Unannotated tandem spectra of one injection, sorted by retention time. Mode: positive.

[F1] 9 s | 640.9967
strong (>30%): 602.0273
medium (5-30%): 518.0119 582.0241 603.0214 622.0223

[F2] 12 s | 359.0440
strong (>30%): 199.9907 269.0486 301.0382 359.0443
medium (5-30%): 126.9743 132.0021 138.0531 146.0197 175.0467 189.0623 204.0244 226.0052 243.0327 255.0329 257.0490 270.0532 287.0586 315.0545

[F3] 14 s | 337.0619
strong (>30%): 132.0034 146.0193 203.0768 204.0241 279.0566 337.0621
medium (5-30%): 138.0519 160.0348 164.0303 175.0456 178.0094 221.0186 221.0509 233.0510 235.0663 247.0668 261.0455 280.0608

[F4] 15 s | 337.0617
strong (>30%): 132.0036 146.0188 203.0768 204.0240 279.0568 337.0619
medium (5-30%): 138.0530 160.0352 164.0291 175.0454 178.0089 189.0603 217.0566 221.0186 221.0504 233.0513 235.0659 261.0450

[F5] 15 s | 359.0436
strong (>30%): 199.9903 204.0241 269.0482 301.0375 359.0456
medium (5-30%): 132.0028 135.0043 146.0185 160.0311 189.0635 243.0317 253.0379 255.0338 257.0497 270.0538 271.0668 315.0539 339.0376

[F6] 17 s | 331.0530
strong (>30%): 202.1074 203.0521 329.0952
medium (5-30%): 136.0753 169.0355 182.0423 184.0961 196.0582 223.1074 271.0900
weak (<5%): 203.1104 204.0620

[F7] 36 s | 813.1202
strong (>30%): 644.0087
medium (5-30%): 192.0993 645.0145

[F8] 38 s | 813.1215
strong (>30%): 644.0086
medium (5-30%): 192.0989 645.0141

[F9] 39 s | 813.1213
strong (>30%): 644.0084
medium (5-30%): 192.0998 645.0123

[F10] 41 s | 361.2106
strong (>30%): 192.0998
medium (5-30%): 193.1025 210.1094

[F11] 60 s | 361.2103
strong (>30%): 192.0998
medium (5-30%): 193.1029 210.1102

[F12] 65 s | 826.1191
strong (>30%): 188.0709 622.0288
medium (5-30%): 205.0972 623.0333

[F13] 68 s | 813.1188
strong (>30%): 192.1006 644.0100
medium (5-30%): 645.0108
weak (<5%): 193.0990

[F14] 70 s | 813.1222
strong (>30%): 644.0096
medium (5-30%): 192.0981 193.0959 645.0136

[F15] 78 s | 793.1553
strong (>30%): 172.1332
medium (5-30%): 154.1228 173.1366

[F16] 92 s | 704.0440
strong (>30%): 644.0125
medium (5-30%): 602.0251 622.0154 645.0118

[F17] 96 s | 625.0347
strong (>30%): 622.0288
medium (5-30%): 540.0065 623.0314
weak (<5%): 477.9888

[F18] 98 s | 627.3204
strong (>30%): 624.0334
medium (5-30%): 542.0060 625.0344 627.3269
weak (<5%): 296.1507

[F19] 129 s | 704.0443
strong (>30%): 644.0098
medium (5-30%): 602.0210 645.0151 685.9761
weak (<5%): 80.9484

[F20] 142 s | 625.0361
strong (>30%): 622.0289
medium (5-30%): 540.0062 623.0321
weak (<5%): 477.9895 558.0177

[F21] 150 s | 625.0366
strong (>30%): 622.0287
medium (5-30%): 540.0063 623.0317
weak (<5%): 477.9887 558.0161

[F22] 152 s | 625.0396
strong (>30%): 622.0289
medium (5-30%): 540.0063 623.0313
weak (<5%): 477.9894

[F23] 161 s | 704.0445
strong (>30%): 644.0087
medium (5-30%): 84.0812 602.0262 622.0393 645.0034 685.9774

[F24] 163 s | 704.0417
strong (>30%): 644.0107
medium (5-30%): 84.0803 602.0151 622.0317 645.0252

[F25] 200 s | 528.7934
strong (>30%): 187.1445 364.2144 364.7168 528.7909
medium (5-30%): 70.0661 86.0970 112.0876 175.1202 188.1465 199.1082 215.1380 232.1413 251.1661 345.2244 355.7020 356.2014 365.2161 366.1771

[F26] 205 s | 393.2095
strong (>30%): 393.2098
medium (5-30%): 110.0710 136.0784 239.1136
weak (<5%): 70.0682 86.0973 112.0839 158.0909 175.1191 193.1102 218.1157 243.1145 245.0891 285.1591 352.1973

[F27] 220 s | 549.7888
strong (>30%): 110.0713 296.1511
medium (5-30%): 111.0753 159.0908 165.0769 169.0759 175.1185 195.0881 246.1072 251.1287 271.1758 297.1541 306.1182 316.1315 324.1455 357.1419 470.2264 549.7880

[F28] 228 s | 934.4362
strong (>30%): 288.1185 316.1144 603.2274 672.2476 690.2600 785.3287 803.3425 934.4346
medium (5-30%): 201.0890 217.0814 385.1342 417.1630 514.1779 532.1883 585.2161 691.2666 786.3340 804.3422

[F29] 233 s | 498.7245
strong (>30%): 120.0808
medium (5-30%): 110.0719 166.0857 187.1090 225.0998 334.1515 352.1626
weak (<5%): 121.0820 478.2013 496.2167

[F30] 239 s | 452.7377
strong (>30%): 70.0660 120.0808 263.1395 408.2360
medium (5-30%): 112.0875 155.0824 157.1040 167.1189 192.1123 195.1120 209.1408 237.1354 254.1621 264.1423 274.1573 361.1871 371.2072 380.2415

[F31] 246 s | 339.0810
strong (>30%): 109.0451 248.0353 266.0459 284.0571 302.0681
medium (5-30%): 84.0471 85.0308 97.0279 120.0793 164.0411 165.0487 166.1223 208.0045 244.0244 259.0610 260.0731 267.0438 323.1227

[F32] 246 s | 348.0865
strong (>30%): 109.0453 266.0449 284.0577 302.0663
medium (5-30%): 110.0481 230.0254 241.0523 248.0352 260.0700 303.0711
weak (<5%): 208.0044 223.0401 226.0124 244.0245 285.0568

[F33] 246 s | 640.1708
strong (>30%): 383.1126 467.1460
medium (5-30%): 109.0453 173.1293 190.0584 258.0495 273.0614 301.0539 342.0826 361.1331 384.1158 410.1071 445.1655 468.1489

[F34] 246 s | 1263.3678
strong (>30%): 467.1472 643.1771
medium (5-30%): 468.1512 644.0103 644.1798
weak (<5%): 469.1474

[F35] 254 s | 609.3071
strong (>30%): 86.0973 132.1013 173.1289 234.1252 245.1879 301.1645 341.1600 359.1728
medium (5-30%): 159.0907 194.1169 201.1245 230.1391 248.1512 313.1684 331.1779 349.1815 377.1800 451.1946

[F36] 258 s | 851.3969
strong (>30%): 187.1438 215.1396 344.1821 457.2650 471.1814 585.2659 585.7657
medium (5-30%): 86.0978 104.0526 212.1068 213.0866 343.1419 345.1835 429.2680 586.2583 682.2759 785.3896 813.3222

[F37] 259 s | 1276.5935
strong (>30%): 215.1408 344.1832 471.1836 1048.4631 1169.5121 1170.5248 1276.5911
medium (5-30%): 175.1212 187.1439 345.1867 356.1505 457.2689 472.1844 927.4335 1047.9565 1048.9614 1049.4661 1171.5204

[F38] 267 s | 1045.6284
strong (>30%): 1045.6292
medium (5-30%): 263.1068 333.0590 350.1437 536.2503 784.3716 798.3492 819.4587
weak (<5%): 197.1314 302.1476 324.2292 423.2993 439.2609 510.2538 536.3828 623.3420 799.3519 820.4686

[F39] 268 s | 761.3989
strong (>30%): 201.1224 229.1186 286.1391 369.1771 379.2107 387.1860
medium (5-30%): 86.0975 120.0820 159.0761 183.1169 187.1448 230.1204 254.1500 272.1597 341.1850 359.1894 482.2623 500.2707

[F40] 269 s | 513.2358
strong (>30%): 110.0718 412.7025 413.2044 448.6937
medium (5-30%): 83.0620 111.0726 136.0770 197.1260 263.1371 280.1344 320.1450 372.1735 377.1857 399.6998 414.2129 440.1995 449.1989 449.6979

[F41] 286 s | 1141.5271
strong (>30%): 221.1270 302.1533 449.2197 708.3161 1016.9686 1017.4726 1017.9700 1018.4688 1141.5325
medium (5-30%): 120.0818 155.0809 249.1243 262.1531 274.1574 492.2468 536.2540 697.3377 984.9667

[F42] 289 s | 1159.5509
strong (>30%): 376.1920 463.2227 911.4335 1159.5496
medium (5-30%): 245.0978 302.1497 312.1935 377.1953 421.2209 449.2170 464.2295 536.2585 610.2920 766.3610 784.3728 847.4354 912.4374 913.4441

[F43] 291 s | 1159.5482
strong (>30%): 376.1912 463.2223 911.4323 1159.5496
medium (5-30%): 249.1221 302.1510 312.2022 377.1951 421.2226 464.2263 536.2550 610.2897 756.3812 766.3563 784.3615 847.4323 912.4336 913.4219

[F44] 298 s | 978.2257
strong (>30%): 357.2049 644.0101
medium (5-30%): 358.2067 645.0187
weak (<5%): 375.2168

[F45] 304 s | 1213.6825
strong (>30%): 1213.6843
medium (5-30%): 169.1351 310.2140 395.2319 439.2562 591.3505 819.4608
weak (<5%): 367.2335 381.2178 440.2616 492.2829 508.2777 510.2534 526.2875 563.3542 592.3488 623.3411 820.4693

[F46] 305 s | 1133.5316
strong (>30%): 221.1305 302.1501 1008.9742 1009.4730 1009.9789 1010.4802 1133.5266
medium (5-30%): 155.0814 274.1560 421.2261 449.2214 536.2445 550.2649 697.3362 698.3434 708.3126 784.3604 1010.9818

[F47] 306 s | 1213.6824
strong (>30%): 1213.6823
medium (5-30%): 157.8784 169.1347 381.2130 492.2836 510.2552 591.3517 592.3591

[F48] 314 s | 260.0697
strong (>30%): 109.0446
medium (5-30%): 83.0321 110.0481 131.0040 138.0285 149.0129 205.0301 208.0024 223.0391 226.0174 230.0238 241.0485 244.0256 248.0333 256.0639
weak (<5%): 112.9926 181.0841 184.1125

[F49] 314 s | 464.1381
strong (>30%): 258.0488 383.1131
medium (5-30%): 109.0454 190.0591 230.0549 273.0598 301.0545 342.0832 384.1123
weak (<5%): 259.0513

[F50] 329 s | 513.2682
strong (>30%): 513.2672
medium (5-30%): 250.1815 299.2394 334.2383 341.2857 441.2067
weak (<5%): 91.0534 161.1336 187.1459 416.3214

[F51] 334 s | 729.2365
strong (>30%): 499.1430 517.1533 518.1567
medium (5-30%): 269.0481 287.0594 305.0697 323.0808 500.1478 519.1566
weak (<5%): 324.0848 341.0905

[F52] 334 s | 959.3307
strong (>30%): 517.1541
medium (5-30%): 323.0811 499.1438 500.1442 518.1575 519.1589

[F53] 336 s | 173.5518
strong (>30%): 115.0531 158.0729 170.0725
medium (5-30%): 110.9775 111.9821 122.0186 128.0628 128.9859 129.0686 143.0481 146.9956 153.0696 154.0774 155.0568 155.0855 159.0749 169.0646 171.0783

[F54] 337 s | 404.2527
strong (>30%): 251.1369 404.2510
medium (5-30%): 105.0685 119.0887 149.0132 167.0289 185.0936 208.1348 252.1362 275.0651 344.2196 345.2212
weak (<5%): 130.9986 136.9254 290.2124

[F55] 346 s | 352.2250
strong (>30%): 236.2383
medium (5-30%): 82.0650 93.0713 96.0818 168.0820 234.2198 237.2414

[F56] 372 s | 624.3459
strong (>30%): 255.2110 622.0289
medium (5-30%): 256.2146 273.2216 477.9896 540.0056
weak (<5%): 449.2537 558.0165

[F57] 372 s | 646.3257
strong (>30%): 469.2932
medium (5-30%): 451.2795 470.2945 511.3015 646.3269
weak (<5%): 452.2827 471.2984

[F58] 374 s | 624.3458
strong (>30%): 622.0289
medium (5-30%): 255.2111 477.9909 540.0063
weak (<5%): 558.0171

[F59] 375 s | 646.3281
strong (>30%): 469.2922 470.2969
medium (5-30%): 179.0685 451.2858 471.2963 644.0131 646.3259
weak (<5%): 199.0220 511.3090

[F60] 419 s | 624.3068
strong (>30%): 622.0291
medium (5-30%): 477.9904 540.0066 624.3085
weak (<5%): 558.0165

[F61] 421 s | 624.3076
strong (>30%): 622.0287
medium (5-30%): 540.0068 624.3075
weak (<5%): 477.9904

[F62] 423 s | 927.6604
strong (>30%): 317.1796 335.1902 353.2010 595.4033
medium (5-30%): 318.1820 336.1935 341.2088 354.2041 371.2119 596.4044 613.4139 614.4174 631.4226 632.4277
weak (<5%): 597.4102

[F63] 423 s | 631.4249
strong (>30%): 317.1797 335.1898 353.2010
medium (5-30%): 318.1823 336.1937 354.2022

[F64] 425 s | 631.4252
strong (>30%): 317.1789 335.1902 353.1993
medium (5-30%): 318.1860 336.1934 337.1946 354.2039
weak (<5%): 337.2315

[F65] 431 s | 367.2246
strong (>30%): 107.0854 109.0993 119.0857 129.0706 131.0858 132.0771 133.1040 145.1013 146.0997 157.0986 159.1152 160.1121 171.1138 172.1185 218.1172 350.2192 365.2059 367.2220

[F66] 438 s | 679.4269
strong (>30%): 341.1794 359.1894
medium (5-30%): 342.1813 360.1930 377.1993 378.2043
weak (<5%): 361.1986

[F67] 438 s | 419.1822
strong (>30%): 341.1799 359.1900 419.1816
medium (5-30%): 95.0886 97.0664 146.9802 209.0500 221.0570 286.1183 321.1403 342.1874 351.1962 360.1940 361.2042 365.1787 366.1737 367.1920 377.1968

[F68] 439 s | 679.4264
strong (>30%): 341.1798 359.1904
medium (5-30%): 342.1842 343.1920 360.1937 361.2038 377.1994 379.2179
weak (<5%): 362.2098

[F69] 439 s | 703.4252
strong (>30%): 365.1796 383.1904
medium (5-30%): 341.1787 342.1813 359.1907 360.1929 361.2067 366.1845 367.1949 377.2026 384.1917 385.2038 386.2091
weak (<5%): 401.1985

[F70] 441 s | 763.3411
strong (>30%): 763.3428
weak (<5%): 359.1916 365.1977 366.1891 367.1953 367.2253 381.1700 383.1859 385.2014 391.2148 405.1670 407.1864 419.1831 421.2331 424.1924 441.2031 689.3810 727.4235

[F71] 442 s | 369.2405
strong (>30%): 79.0573 91.0539 93.0686 95.0869 117.0699 119.0850 122.0957 131.0861 133.1029 134.0986 159.1198 175.1375 201.1641 202.1230 324.3274 329.2429 367.2226 369.2460

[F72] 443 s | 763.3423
strong (>30%): 763.3393
medium (5-30%): 361.2081 365.2070 369.2405 385.2041
weak (<5%): 341.1809 343.2032 399.1425 405.1663 407.1920 416.2257 505.3547 667.3900 669.4054 703.4252 727.4319 729.4315 743.3901

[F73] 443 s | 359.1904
strong (>30%): 341.1787 343.1950
medium (5-30%): 81.0717 105.0759 165.0223 171.1139 173.0519 183.1156 231.0668 344.2019 359.1900

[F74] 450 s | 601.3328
strong (>30%): 341.3058
medium (5-30%): 119.0864 155.0112 342.3111 377.0529 495.1305
weak (<5%): 98.9858 125.1337 173.0179 267.2663

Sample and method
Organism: Homo sapiens
Acquired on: maXis
Material: blood plasma
Clinical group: HIV+, Current MDD
Mdd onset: After HIV
Study: HNRC Plasma Samples - HIV+ and Control Patients - U19
Keywords: U19, HIV, Depression, Human, Plasma, HNRC
